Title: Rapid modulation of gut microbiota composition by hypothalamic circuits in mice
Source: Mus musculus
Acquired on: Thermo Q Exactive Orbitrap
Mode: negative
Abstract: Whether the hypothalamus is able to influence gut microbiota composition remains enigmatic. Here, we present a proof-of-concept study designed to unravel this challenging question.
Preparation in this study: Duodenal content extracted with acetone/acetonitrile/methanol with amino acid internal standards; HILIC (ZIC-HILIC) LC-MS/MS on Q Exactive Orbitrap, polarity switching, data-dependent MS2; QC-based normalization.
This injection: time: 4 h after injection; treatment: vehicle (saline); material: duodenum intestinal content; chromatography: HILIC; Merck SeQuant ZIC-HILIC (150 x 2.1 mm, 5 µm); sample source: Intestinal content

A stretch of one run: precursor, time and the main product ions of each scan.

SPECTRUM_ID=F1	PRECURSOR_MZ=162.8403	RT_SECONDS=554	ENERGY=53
• 162.8405; 100
• 91.9931; 1
• 91.9883; 1
• 67.0390; 1
• 61.8986; 1
• 67.9652; 1
//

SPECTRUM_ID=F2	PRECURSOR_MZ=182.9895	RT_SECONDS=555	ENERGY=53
• 68.9958; 100
• 112.9869; 24
//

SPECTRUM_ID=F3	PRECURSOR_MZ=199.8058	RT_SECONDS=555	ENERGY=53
• 162.8406; 100
• 164.8371; 81
• 199.8058; 23
• 61.9121; 5
//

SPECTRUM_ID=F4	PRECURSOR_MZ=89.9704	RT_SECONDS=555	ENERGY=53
• 90.0285; 100
//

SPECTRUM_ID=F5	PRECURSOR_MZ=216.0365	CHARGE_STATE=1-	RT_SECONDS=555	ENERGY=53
• 91.9891; 100
• 114.9085; 81
• 84.1164; 77
• 73.0075; 68
//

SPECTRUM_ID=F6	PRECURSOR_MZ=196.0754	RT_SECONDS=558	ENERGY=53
• 160.8434; 100
• 59.0139; 17
• 146.0834; 17
• 72.9435; 9
• 70.9461; 9
• 91.9921; 6
• 193.0708; 4
• 104.1170; 4
• 88.9337; 3
• 67.9430; 3
//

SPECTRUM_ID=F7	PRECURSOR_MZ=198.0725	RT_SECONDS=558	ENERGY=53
• 162.8404; 100
• 160.8434; 32
• 59.0139; 8
• 140.1311; 6
• 72.9738; 5
//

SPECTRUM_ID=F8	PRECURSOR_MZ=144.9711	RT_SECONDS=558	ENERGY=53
• 91.9925; 100
• 109.0616; 89
• 99.3413; 88
• 55.4332; 83
• 79.1156; 80
• 125.8360; 79
• 135.7743; 78
• 56.0943; 72
//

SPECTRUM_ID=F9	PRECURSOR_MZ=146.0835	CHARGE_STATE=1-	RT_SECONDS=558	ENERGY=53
• 59.0139; 100
• 91.9940; 66
• 140.9143; 58
• 66.9208; 51
//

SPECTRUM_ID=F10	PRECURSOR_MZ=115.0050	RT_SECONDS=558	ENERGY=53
• 71.0142; 100
• 103.0735; 51
• 112.8174; 47
• 63.5905; 42
• 91.6099; 41
• 50.5768; 40
• 68.3019; 39
• 101.1748; 39
• 55.4210; 39
• 50.7825; 36
//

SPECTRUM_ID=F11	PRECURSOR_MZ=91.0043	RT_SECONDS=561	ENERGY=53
• 61.0206; 100
• 67.3984; 91
//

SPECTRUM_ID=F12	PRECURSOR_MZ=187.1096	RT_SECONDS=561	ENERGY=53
• 187.1102; 100
• 130.0891; 61
• 143.1213; 52
• 73.0409; 36
• 85.9865; 24
• 56.9099; 24
• 104.9337; 23
//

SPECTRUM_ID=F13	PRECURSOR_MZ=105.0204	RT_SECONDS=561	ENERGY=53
• 105.0206; 100
• 72.9934; 45
• 75.0091; 29
• 59.0138; 20
//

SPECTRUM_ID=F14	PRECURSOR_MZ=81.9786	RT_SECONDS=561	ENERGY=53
• 79.0118; 100
• 62.9067; 89
• 55.0649; 86
• 71.0094; 84
• 51.0581; 84
• 63.0936; 82
• 64.0283; 81
• 54.9960; 81
• 78.8763; 72
• 54.0126; 72
• 61.9074; 71
• 62.9463; 70
• 76.0689; 70
• 58.9274; 70
• 77.0052; 69
• 57.9253; 68
• 57.0719; 66
//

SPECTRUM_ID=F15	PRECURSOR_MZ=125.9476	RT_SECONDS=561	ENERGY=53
• 87.2485; 100
• 66.4790; 99
• 79.3624; 85
//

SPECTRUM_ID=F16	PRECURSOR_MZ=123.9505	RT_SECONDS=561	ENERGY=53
• 91.9914; 100
• 70.9463; 46
• 88.9991; 45
• 95.9597; 42
//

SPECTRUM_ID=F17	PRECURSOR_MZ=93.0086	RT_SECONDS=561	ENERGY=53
• 65.0145; 100
• 93.0103; 70
• 59.9448; 60
//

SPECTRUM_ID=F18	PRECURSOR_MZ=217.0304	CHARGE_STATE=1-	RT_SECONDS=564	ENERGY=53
• 182.8288; 100
• 64.2167; 87
• 66.3363; 78
• 50.7591; 74
• 62.6644; 70
• 51.8611; 69
//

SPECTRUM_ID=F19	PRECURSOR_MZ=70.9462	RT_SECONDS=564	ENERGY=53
• 70.9462; 100
• 60.2972; 48
• 54.7608; 46
//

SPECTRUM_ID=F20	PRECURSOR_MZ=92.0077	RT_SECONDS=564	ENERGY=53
• 64.1397; 100
• 79.6983; 98
• 84.7516; 92
• 85.6296; 85
• 71.4492; 84
• 69.3978; 84
• 64.7403; 81
• 60.8582; 79
• 51.1944; 78
//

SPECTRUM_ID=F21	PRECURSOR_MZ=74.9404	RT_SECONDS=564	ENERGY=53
• 53.5547; 100
//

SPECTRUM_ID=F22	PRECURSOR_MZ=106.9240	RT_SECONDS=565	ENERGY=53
• 65.6432; 100
• 59.5296; 93
• 50.8835; 92
• 63.5181; 91
• 55.0169; 88
//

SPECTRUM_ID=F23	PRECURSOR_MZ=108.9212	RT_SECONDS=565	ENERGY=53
• 52.2830; 100
• 52.0383; 89
• 58.2086; 82
• 53.2408; 81
• 55.8872; 75
• 61.4123; 73
• 51.2063; 72
//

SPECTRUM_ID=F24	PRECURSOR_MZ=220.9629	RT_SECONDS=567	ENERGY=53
• 68.9958; 100
• 112.9872; 23
• 73.0410; 21
• 91.9896; 16
• 77.0545; 7
• 91.9948; 7
//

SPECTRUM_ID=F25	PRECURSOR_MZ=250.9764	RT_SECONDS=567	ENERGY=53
• 91.9926; 100
• 70.9464; 77
• 175.1193; 63
• 81.1028; 57
• 57.0810; 46
//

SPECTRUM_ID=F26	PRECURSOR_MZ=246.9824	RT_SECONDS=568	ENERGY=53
• 91.9931; 100
• 70.9462; 96
• 91.9882; 58
• 89.9981; 48
• 59.0136; 47
• 57.9516; 43
• 55.9948; 43
//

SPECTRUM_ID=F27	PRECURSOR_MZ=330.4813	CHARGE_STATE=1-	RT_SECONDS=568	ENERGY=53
• 70.9465; 100
• 89.0576; 96
• 160.8092; 94
• 62.0582; 93
• 77.9615; 89
• 70.0527; 74
//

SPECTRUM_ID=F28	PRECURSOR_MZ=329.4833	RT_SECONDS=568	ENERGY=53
• 91.9886; 100
• 91.9941; 78
• 70.9463; 69
• 123.8667; 46
• 155.9562; 42
//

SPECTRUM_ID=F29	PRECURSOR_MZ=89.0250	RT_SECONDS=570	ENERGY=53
• 89.0251; 100
• 71.0140; 4
• 78.4191; 3
• 59.5843; 3
//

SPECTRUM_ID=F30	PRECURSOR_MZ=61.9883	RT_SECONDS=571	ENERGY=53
• 61.9883; 100
//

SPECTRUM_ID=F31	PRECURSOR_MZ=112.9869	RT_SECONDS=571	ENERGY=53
• 68.9958; 100
• 82.9618; 12
• 91.9901; 9
//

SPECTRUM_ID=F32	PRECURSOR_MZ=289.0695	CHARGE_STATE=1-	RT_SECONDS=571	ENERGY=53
• 214.9142; 100
• 127.4298; 44
• 183.2635; 38
• 111.6840; 36
• 122.8212; 36
• 56.5828; 34
• 84.3454; 34
• 100.5425; 34
• 68.0409; 32
• 58.9890; 32
//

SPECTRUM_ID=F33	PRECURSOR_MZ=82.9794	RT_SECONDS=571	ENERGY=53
• 72.4007; 100
• 56.9276; 84
//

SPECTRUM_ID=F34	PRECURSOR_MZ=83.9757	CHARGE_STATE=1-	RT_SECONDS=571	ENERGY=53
• 71.0029; 100
• 63.3446; 92
• 64.3075; 90
• 66.0516; 83
//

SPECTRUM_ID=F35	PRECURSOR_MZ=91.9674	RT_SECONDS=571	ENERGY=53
• 61.3521; 100
• 54.9944; 98
• 82.5598; 96
• 62.4688; 89
• 67.6585; 86
• 70.9421; 84
• 56.2576; 83
• 62.7660; 79
//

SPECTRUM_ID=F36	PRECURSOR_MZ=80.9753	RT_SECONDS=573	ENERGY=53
• 69.3770; 100
//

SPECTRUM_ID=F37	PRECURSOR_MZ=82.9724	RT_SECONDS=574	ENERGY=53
• 66.9594; 100
• 74.3788; 42
• 78.1480; 39
• 66.3752; 34
//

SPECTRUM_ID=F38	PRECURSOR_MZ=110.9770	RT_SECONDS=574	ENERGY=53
• 80.9657; 100
//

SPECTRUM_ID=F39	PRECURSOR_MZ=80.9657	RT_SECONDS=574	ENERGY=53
• 80.9657; 100
• 63.9626; 1
//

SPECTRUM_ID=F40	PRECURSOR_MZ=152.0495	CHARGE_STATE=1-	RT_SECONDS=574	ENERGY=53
• 91.9899; 100
• 123.3731; 63
• 147.2794; 60
• 131.6702; 58
• 74.5580; 56
//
